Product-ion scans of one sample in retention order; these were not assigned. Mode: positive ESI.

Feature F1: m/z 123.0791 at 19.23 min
82.0527	999
123.0800	106

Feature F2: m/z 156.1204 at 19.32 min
55.8948	25
59.0316	159
62.9901	33
69.0158	20
75.0265	35
77.0419	307
87.0625	42
93.0367	100
105.0733	999
115.0944	34
133.1044	258

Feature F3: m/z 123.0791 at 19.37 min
81.0699	37
82.0527	999
123.0801	121

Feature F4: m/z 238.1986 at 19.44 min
59.0316	190
61.0108	116
62.9901	26
73.0469	149
75.0263	136
77.0419	351
79.0213	107
91.0576	430
93.0369	139
105.0731	50
115.0938	85
133.1045	999
151.1152	57
156.1207	109
197.1718	30
215.1828	474
238.1981	219

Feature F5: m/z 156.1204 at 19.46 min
59.0315	59
62.9900	52
75.0264	22
77.0419	359
79.0211	20
81.0005	30
87.0626	57
93.0369	118
98.0477	38
100.0580	27
105.0732	999
115.0943	40
121.0681	29
128.0892	124
133.1045	276
139.0741	40
156.1220	39

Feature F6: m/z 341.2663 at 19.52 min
55.6069	46
67.8327	51
82.6336	52
92.5711	108
92.5770	224
176.8296	53
296.0840	63
341.2661	999

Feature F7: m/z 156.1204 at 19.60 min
59.0315	54
62.9900	43
75.0264	31
77.0419	382
81.0005	40
87.0625	55
93.0368	118
98.0477	36
100.0577	38
105.0732	999
115.0944	44
121.0686	27
123.0838	22
128.0892	106
133.1045	269
139.0747	27
156.1212	48

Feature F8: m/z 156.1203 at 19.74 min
59.0315	70
62.9901	34
75.0263	40
77.0419	363
81.0004	40
87.0625	54
93.0368	121
98.0478	58
100.0580	22
105.0732	999
110.0712	22
115.0944	42
121.0681	26
128.0892	128
133.1045	284
139.0743	51
156.1215	44

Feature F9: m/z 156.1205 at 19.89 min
59.0316	155
75.0263	35
77.0418	357
87.0625	114
93.0368	48
98.0471	40
105.0732	999
115.0940	34
128.0891	27
133.1048	319
139.0735	30

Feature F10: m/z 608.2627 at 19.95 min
58.0179	23
280.0070	21
403.1923	34
445.2054	31
503.2484	81
521.2492	26
536.2460	74
548.2417	113
549.2510	382
608.2635	999

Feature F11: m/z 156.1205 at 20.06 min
59.0315	67
75.0263	35
77.0419	314
87.0626	58
92.0090	31
93.0367	55
98.0477	156
105.0733	999
115.0945	42
133.1046	244
139.0744	130

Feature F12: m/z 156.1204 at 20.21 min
59.0316	136
62.9899	32
67.9653	24
77.0419	376
93.0367	68
105.0732	999
115.0943	36
128.0892	45
133.1046	210
138.8918	30

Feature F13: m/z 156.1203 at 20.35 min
56.0498	37
59.0314	149
75.0262	82
77.0417	405
87.0626	71
93.0369	70
96.9957	37
98.0475	221
105.0733	999
110.0713	48
115.0940	45
133.1046	317
139.0740	84

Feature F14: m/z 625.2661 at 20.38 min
97.0118	52
108.1073	50
169.9482	49
318.0980	62
372.9008	53
423.4142	57
592.2704	378
593.2389	246
607.2512	80
608.2629	340
625.2654	999

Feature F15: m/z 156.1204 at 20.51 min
52.0021	37
59.0316	194
75.0261	54
77.0419	396
87.0627	64
93.0368	37
98.0472	64
105.0732	999
128.0884	44
133.1047	289

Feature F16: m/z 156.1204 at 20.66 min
59.0315	157
75.0261	47
77.0419	375
87.0627	58
93.0369	44
105.0732	999
110.0713	29
128.0889	31
133.1046	358

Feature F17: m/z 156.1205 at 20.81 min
59.0316	180
62.9900	50
75.0263	36
76.0109	31
77.0420	382
87.0625	69
91.9919	41
93.0370	52
98.0475	202
105.0732	999
133.1045	329
139.0741	186

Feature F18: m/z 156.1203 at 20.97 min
59.0315	46
77.0420	421
93.0367	56
98.0475	260
105.0732	999
110.0713	53
115.0940	45
133.1046	191
139.0740	238

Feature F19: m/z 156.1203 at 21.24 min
55.9252	26
56.9276	28
59.0316	69
77.0418	322
83.0491	33
87.0625	53
93.0282	30
105.0732	999
133.1045	312

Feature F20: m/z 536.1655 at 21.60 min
71.9385	27
73.0470	399
91.0576	764
114.0733	31
149.0452	138
167.0557	522
225.0433	183
227.0233	38
239.0952	54
266.9991	180
281.0512	149
283.0302	285
287.8427	31
299.0620	999
326.9701	32
344.9763	270
359.0284	137
415.0365	316
503.1081	486
519.1385	360
536.1660	814

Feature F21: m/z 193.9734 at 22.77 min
69.9835	25
70.9798	217
83.9514	23
84.0115	203
88.9904	287
92.0832	20
102.0222	255
107.0010	103
107.0492	32
112.0066	204
112.0131	26
120.0318	21
129.0209	24
130.0168	999
130.1679	21
135.0439	123
148.0273	186
148.8829	22
153.0332	132

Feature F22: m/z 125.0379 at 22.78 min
60.9580	999
61.0032	77
70.0081	75
72.0092	214
81.0145	632
84.0115	107
84.0448	89
90.0197	394
101.9915	53
102.0220	497
102.9116	70
107.9474	47
120.0325	111

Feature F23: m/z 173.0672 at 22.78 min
60.9870	31
78.9973	40
80.9929	85
82.0140	220
97.0077	30
99.0034	250
100.0245	499
104.0090	130
117.9698	41
118.0349	155
122.0195	819
123.0403	102
132.0038	244
141.0512	25
150.0144	999

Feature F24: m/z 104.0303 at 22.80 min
60.9580	999
72.0093	142
81.0145	415
90.0197	221

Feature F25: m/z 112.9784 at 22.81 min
71.9520	120
71.9904	29
80.9955	112
90.0009	999
99.0061	719
108.0121	23

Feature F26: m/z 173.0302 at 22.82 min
60.9869	27
78.9972	34
80.9928	84
97.0080	41
99.0034	299
104.0086	85
108.9879	21
122.0194	744
126.9982	25
132.0036	201
145.0353	25
150.0143	999
173.0302	62

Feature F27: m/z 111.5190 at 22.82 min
58.9850	46
67.9902	129
75.9355	33
78.9989	39
88.0044	999
89.0020	986
89.0614	42
91.0058	72
97.0096	523
98.0072	567
100.0117	195

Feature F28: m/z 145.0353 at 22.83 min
60.9580	27
60.9869	71
62.9294	281
78.9972	80
80.9927	39
81.0144	75
90.0198	35
97.0077	106
99.0033	41
103.9557	39
104.0085	51
121.9663	564
122.0194	999
145.0355	37

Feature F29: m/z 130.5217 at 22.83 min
51.9406	36
66.9967	34
67.9351	228
68.9431	23
68.9525	30
68.9934	44
72.9375	28
76.0014	73
77.9988	198
85.0070	708
85.9455	45
87.0041	999
90.9479	25
94.0123	87
96.0095	96
103.9563	26
108.0230	59
113.9639	282
118.9435	24
126.9721	336
128.9515	41

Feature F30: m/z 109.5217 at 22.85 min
56.9378	35
65.9927	290
71.9404	381
72.9343	43
74.9978	999
77.9990	51
84.0031	262
87.0041	686
89.0086	45
96.0093	47
98.0139	201

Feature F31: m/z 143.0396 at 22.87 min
56.9652	347
61.0074	62
70.0128	314
79.0180	999
88.0233	343
120.0238	32

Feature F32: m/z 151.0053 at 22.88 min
68.9523	399
68.9824	91
82.0139	129
86.9928	268
87.0042	49
100.0245	620
105.0035	590
110.0087	98
118.0350	234
118.9839	50
123.0141	150
123.0405	38
127.9894	51
128.0194	999
146.0301	231

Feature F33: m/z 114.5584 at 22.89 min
53.0188	21
62.0240	127
71.0293	999
80.0345	65
94.0452	26
100.0245	27

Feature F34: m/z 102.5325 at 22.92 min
56.9652	999
59.0066	36
68.0087	39
68.0118	277
70.0127	39
77.0173	52
79.0180	178
82.0001	29
88.0235	41

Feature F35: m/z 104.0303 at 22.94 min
58.0654	43
60.0812	145
60.9581	999
61.0399	23
62.9294	23
72.0093	126
78.9685	26
81.0146	459
90.0198	298
97.0079	172
99.0040	31

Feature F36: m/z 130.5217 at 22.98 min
67.9351	57
68.9937	24
72.9373	38
76.0017	24
77.9989	213
85.0070	134
87.0042	999
90.9478	32
96.0094	68
113.9639	339
126.9720	61

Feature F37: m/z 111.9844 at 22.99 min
59.9306	36
70.9581	53
70.9909	22
79.9967	41
89.0021	999
98.0074	572

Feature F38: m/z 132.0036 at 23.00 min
78.9992	65
80.9927	55
88.0043	999
88.9972	54
89.0020	423
89.0069	69
97.0097	599
98.0075	288
99.0034	319
100.0143	201
115.9641	463
117.9593	76
122.0192	461

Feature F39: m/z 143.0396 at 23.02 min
56.9652	293
61.0075	52
70.0127	364
79.0180	999
88.0233	170
102.0340	34
120.0238	37

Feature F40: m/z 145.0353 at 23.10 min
60.9868	53
62.9294	49
78.9972	100
80.9927	28
81.0144	42
97.0078	113
99.0034	53
104.0085	43
121.9663	114
122.0194	999
145.0357	36

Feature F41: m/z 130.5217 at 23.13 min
67.9351	60
68.9938	21
71.9293	36
72.9373	42
77.9989	174
85.0069	142
87.0042	999
96.0096	94
113.9639	325
126.9727	72

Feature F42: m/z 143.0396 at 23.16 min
56.9652	293
61.0075	53
70.0127	350
79.0180	999
88.0233	215
102.0340	29
120.0237	37

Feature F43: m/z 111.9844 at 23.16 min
70.9580	67
79.9966	59
89.0020	999
98.0074	799

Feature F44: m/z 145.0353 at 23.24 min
60.9581	21
60.9868	46
62.9293	86
78.9972	76
80.9929	36
81.0145	58
90.0197	38
97.0078	131
99.0034	62
104.0085	47
121.9663	164
122.0194	999
145.0354	47

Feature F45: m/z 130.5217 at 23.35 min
67.9353	170
76.0017	79
77.9989	255
85.0069	500
87.0042	999
96.0094	50
101.0351	47
108.0240	40
113.9639	257
126.9721	240

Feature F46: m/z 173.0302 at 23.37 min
71.9295	37
80.9929	47
89.9402	30
97.0077	59
99.0035	289
104.0086	68
107.9507	47
122.0194	762
125.9606	54
126.9983	34
132.0036	191
145.0355	44
148.9774	82
149.9797	99
150.0144	999
173.0308	91

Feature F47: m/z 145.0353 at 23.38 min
60.9581	34
60.9868	27
62.9294	92
78.9972	75
80.9926	31
81.0144	66
90.0198	36
97.0078	179
99.0034	62
104.0084	39
121.9663	224
122.0194	999
145.0355	60

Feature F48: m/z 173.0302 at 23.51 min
80.9930	46
99.0033	231
104.0088	165
122.0195	720
132.0034	296
150.0143	999

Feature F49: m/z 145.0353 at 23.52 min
60.9580	32
60.9869	28
62.9294	116
72.0093	23
78.9972	59
80.9930	26
81.0145	106
90.0199	46
97.0078	178
99.0035	65
104.0087	50
121.9663	274
122.0194	999
145.0356	63

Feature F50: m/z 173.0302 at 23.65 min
80.9927	54
97.0079	66
99.0034	313
100.0245	27
104.0085	63
122.0194	778
126.9984	35
132.0036	229
145.0354	53
148.9775	39
149.9783	36
150.0143	999
173.0303	101

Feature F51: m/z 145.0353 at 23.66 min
60.9581	30
60.9869	27
62.9294	116
72.0093	27
78.9972	68
80.9930	21
81.0145	136
90.0199	52
97.0078	159
99.0033	61
103.9558	22
104.0085	35
121.9663	237
122.0194	999
145.0351	58

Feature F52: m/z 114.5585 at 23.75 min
53.0187	23
58.9982	20
62.0241	121
71.0293	999
80.0346	161
100.0243	31

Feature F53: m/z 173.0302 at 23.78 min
78.9972	22
80.9929	55
97.0078	69
99.0034	296
100.0247	22
104.0088	50
122.0195	839
126.9983	36
132.0037	199
145.0355	43
149.9790	29
150.0144	999
173.0302	99

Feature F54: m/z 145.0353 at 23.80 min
60.9581	46
60.9868	36
62.9294	84
72.0092	22
78.9973	82
80.9928	36
81.0145	83
90.0200	49
97.0078	124
99.0033	41
104.0087	39
121.9663	163
122.0195	999
145.0354	58

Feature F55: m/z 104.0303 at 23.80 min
58.0655	36
60.0812	242
60.9581	999
72.0092	123
81.0145	434
90.0198	239
97.0081	40

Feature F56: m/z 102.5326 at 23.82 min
56.9652	999
59.0068	26
68.0117	154
70.0128	79
77.0170	89
79.0180	235
88.0232	98

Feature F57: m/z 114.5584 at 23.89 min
53.0188	20
62.0240	122
71.0293	999
80.0345	41
94.0452	30
100.0245	27

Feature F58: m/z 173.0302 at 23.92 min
78.9972	28
80.9928	50
97.0078	60
99.0034	286
104.0088	59
122.0194	736
126.9986	34
132.0037	196
145.0352	24
150.0144	999
173.0308	63

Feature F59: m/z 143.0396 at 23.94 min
56.9652	315
61.0075	52
70.0127	318
79.0180	999
88.0233	298

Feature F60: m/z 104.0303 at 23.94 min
60.0812	197
60.9581	999
61.0399	24
72.0092	100
77.9432	27
81.0144	430
90.0198	228
97.0076	125

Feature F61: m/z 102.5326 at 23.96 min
56.9652	999
59.0067	79
68.0116	181
70.0126	64
77.0170	31
79.0180	280
88.0233	87

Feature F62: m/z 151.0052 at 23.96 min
63.8832	40
68.9523	231
68.9824	224
82.0140	347
86.9930	507
90.0832	39
96.8565	40
100.0245	645
105.0037	353
110.0088	220
118.0348	82
128.0195	999
146.0298	148

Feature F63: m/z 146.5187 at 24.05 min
70.9683	28
78.9972	35
93.9842	152
97.0078	109
99.0032	39
102.9895	289
104.9080	269
106.0045	24
111.9948	91
122.0191	22
123.9643	41
124.0151	999
142.0257	208

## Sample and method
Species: Camellia sinensis
Instrument: Thermo Q-Exactive Focus
Study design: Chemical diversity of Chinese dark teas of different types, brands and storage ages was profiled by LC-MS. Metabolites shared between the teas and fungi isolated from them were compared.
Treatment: Fuzhuan brick tea
Time: 1 years storage
Factory: Shaanxi Xianyang Jing Wei Fu Tea Co. Ltd
Material: dark tea leaves
Project: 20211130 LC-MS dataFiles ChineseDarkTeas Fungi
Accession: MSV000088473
